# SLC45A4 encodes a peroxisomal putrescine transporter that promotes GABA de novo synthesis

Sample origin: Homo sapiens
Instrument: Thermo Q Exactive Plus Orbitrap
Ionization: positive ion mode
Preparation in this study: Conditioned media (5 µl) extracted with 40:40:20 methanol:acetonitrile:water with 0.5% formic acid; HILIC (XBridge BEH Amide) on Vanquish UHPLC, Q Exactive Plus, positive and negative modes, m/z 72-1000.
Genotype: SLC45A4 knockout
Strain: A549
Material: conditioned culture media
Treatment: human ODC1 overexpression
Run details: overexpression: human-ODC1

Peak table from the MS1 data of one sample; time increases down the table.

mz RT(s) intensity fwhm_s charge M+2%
181.134 1133 5.4e4 197 - -
257.190 1133 4.8e4 97 - -
386.074 1134 5.1e4 179 - -
294.206 1134 1.3e5 140 - -
169.002 1134 4.6e4 214 - -
182.190 1135 1.2e5 56 - -
240.087 1135 9.9e4 160 - -
237.159 1135 5.7e4 90 - -
833.241 1136 7.6e4 21 - -
214.036 1136 6.4e4 147 - -
180.982 1136 4.4e4 148 - -
381.117 1140 4.7e4 136 - -
226.055 1140 7.1e4 167 - -
115.095 1140 6.5e4 308 - -
209.154 1140 4.0e4 64 - -
144.175 1141 8.3e4 120 - -
195.113 1142 9.1e4 169 - -
368.064 1142 4.2e4 164 - -
326.196 1142 4.9e4 136 - -
774.272 1142 4.5e4 32 - -
297.104 1142 3.9e4 122 - -
468.139 1142 4.0e4 86 - -
256.263 1143 1.1e5 106 - -
241.095 1143 7.5e4 151 - -
250.180 1143 4.1e4 106 - -
200.057 1143 5.1e4 149 - -
228.071 1144 5.8e4 160 - -
357.096 1144 4.8e4 161 - -
161.046 1144 4.0e4 157 - -
284.295 1144 7.0e4 117 - -
482.405 1144 3.7e4 32 - -
238.180 1145 7.6e4 185 - -
773.274 1145 5.3e4 35 - -
247.154 1145 3.8e4 122 - -
191.091 1145 3.7e4 62 - -
372.319 1146 3.8e4 36 - -
160.062 1149 1.4e5 146 - -
772.273 1149 7.5e4 31 - -
264.144 1149 4.1e4 172 - -
302.090 1150 5.0e4 138 - -
210.185 1150 4.2e4 191 - -
217.083 1152 5.0e4 157 - -
470.155 1152 4.6e4 117 - -
266.079 1152 4.1e4 112 - -
103.087 1153 1.1e5 157 - -
252.181 1154 4.3e4 185 - -
123.117 1155 3.9e4 114 - -
244.264 1156 4.7e4 116 - -
204.102 1156 4.3e4 147 - -
216.099 1158 4.1e4 169 - -
199.073 1159 9.9e4 172 - -
274.274 1159 7.7e4 141 - -
243.064 1160 8.0e4 127 - -
396.128 1160 5.1e4 130 - -
196.035 1162 3.8e4 98 - -
195.149 1163 4.2e4 208 - -
158.056 1164 6.5e4 117 - -
325.212 1164 4.3e4 104 - -
562.343 1164 4.2e4 12 - -
289.293 1164 3.8e4 176 - -
584.356 1166 3.8e4 5 - -
253.191 1169 3.9e4 86 - -
308.185 1169 3.8e4 22 - -
291.253 1172 4.0e4 115 - -
179.056 1172 3.9e4 109 - -
270.073 1173 7.2e4 173 - -
182.067 1177 5.5e4 162 - -
138.030 1177 1.2e5 162 - -
198.062 1178 5.4e4 97 - -
205.143 1182 3.8e4 5 - -
550.629 1184 9.4e4 52 - -
551.632 1187 4.0e4 50 - -
232.066 1188 4.6e4 143 - -
217.107 1194 9.4e4 4 - -
113.035 1194 4.5e4 101 - -
103.132 1196 1.0e5 73 - -
217.106 1197 9.0e4 5 - -
650.396 1197 3.8e4 22 - -
173.078 1198 1.5e5 144 - -
474.291 1198 3.9e4 64 - -
178.134 1199 2.0e5 39 - -
217.106 1203 9.0e4 6 - -
116.144 1207 2.1e5 73 - -
129.077 1208 1.5e5 80 - -
118.061 1212 3.8e4 62 - -
113.054 1213 4.0e4 106 - -
149.084 1213 4.0e4 53 - -
309.217 1216 4.2e4 119 - -
183.161 1217 4.0e4 58 - -
183.051 1219 5.9e4 101 - -
143.118 1221 9.2e4 85 - -
250.058 1221 6.6e4 134 - -
316.126 1228 3.7e4 49 - -
89.116 1228 1.3e5 44 - -
102.067 1229 1.7e5 57 - -
180.138 1233 4.3e4 140 - -
158.154 1241 1.7e5 134 - -
89.054 1246 6.1e4 32 - -
180.982 1264 4.0e4 61 - -
216.979 1267 4.4e4 230 - -
252.171 1270 7.6e4 33 - -
173.129 1271 3.8e4 35 - -
93.022 1275 3.8e4 19 - -
368.254 1279 4.0e4 88 - -
186.953 1279 4.0e4 76 - -
119.126 1283 4.7e4 38 - -
236.125 1292 1.1e5 37 - -
253.175 1293 1.2e5 42 - -
255.120 1293 1.0e5 29 - -
155.087 1294 4.9e4 21 - -
297.202 1294 3.8e4 22 - -
117.114 1296 2.1e5 22 - -
227.187 1296 1.1e5 30 - -
721.507 1296 4.2e4 74 - -
153.090 1297 1.5e5 21 - -
254.136 1297 1.1e5 25 - -
180.109 1297 1.0e5 20 - -
179.035 1298 4.3e4 16 - -
